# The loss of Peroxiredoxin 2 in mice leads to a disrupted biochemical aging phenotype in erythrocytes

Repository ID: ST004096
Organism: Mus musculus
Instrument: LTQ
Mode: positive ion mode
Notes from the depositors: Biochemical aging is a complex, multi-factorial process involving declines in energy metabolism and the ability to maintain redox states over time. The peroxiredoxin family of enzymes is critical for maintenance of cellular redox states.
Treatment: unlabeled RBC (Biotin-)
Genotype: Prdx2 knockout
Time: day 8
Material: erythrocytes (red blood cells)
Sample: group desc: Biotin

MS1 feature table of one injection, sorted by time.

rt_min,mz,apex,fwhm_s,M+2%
5.92,387.6,3.0e4,3,-
5.92,926.4,2.3e4,4,-
5.92,896.8,1.7e4,5,-
5.93,777.6,3.3e4,3,-
5.93,971.5,1.2e4,2,-
5.94,769.5,3.3e4,4,-
5.94,814.7,2.3e4,2,-
5.94,858.5,1.5e4,5,-
5.94,547.4,1.4e4,5,-
5.94,344.1,1.3e4,3,-
5.94,716.3,3.7e4,3,-
5.94,826.5,3.0e4,2,-
5.94,427.2,2.6e4,2,-
5.94,822.1,2.6e4,2,-
5.94,804.1,2.0e4,3,-
5.94,874.5,1.6e4,2,-
5.94,447.4,1.6e4,4,-
5.94,412.2,1.6e4,4,-
5.94,104.2,1.4e4,6,-
5.94,868.4,1.4e4,3,-
5.94,302.1,1.3e4,3,-
5.95,790.5,2.8e4,4,-
5.95,323.6,2.2e4,3,-
5.95,398.6,1.8e4,2,-
5.95,877.5,1.6e4,3,-
5.95,147.2,1.6e4,4,-
5.96,842.5,2.7e4,3,-
5.96,212.2,2.1e4,3,-
5.96,441.5,1.8e4,3,-
5.96,244.2,1.6e4,2,-
5.96,406.2,1.3e4,4,-
5.96,867.2,1.2e4,2,-
5.96,523.6,1.2e4,2,-
5.96,262.2,1.2e4,4,-
5.96,277.4,1.1e4,3,-
5.97,701.5,6.2e4,3,-
5.97,166.1,5.3e4,3,-
5.97,184.2,3.7e4,18,-
5.97,114.2,2.7e4,4,-
5.97,831.5,2.3e4,2,-
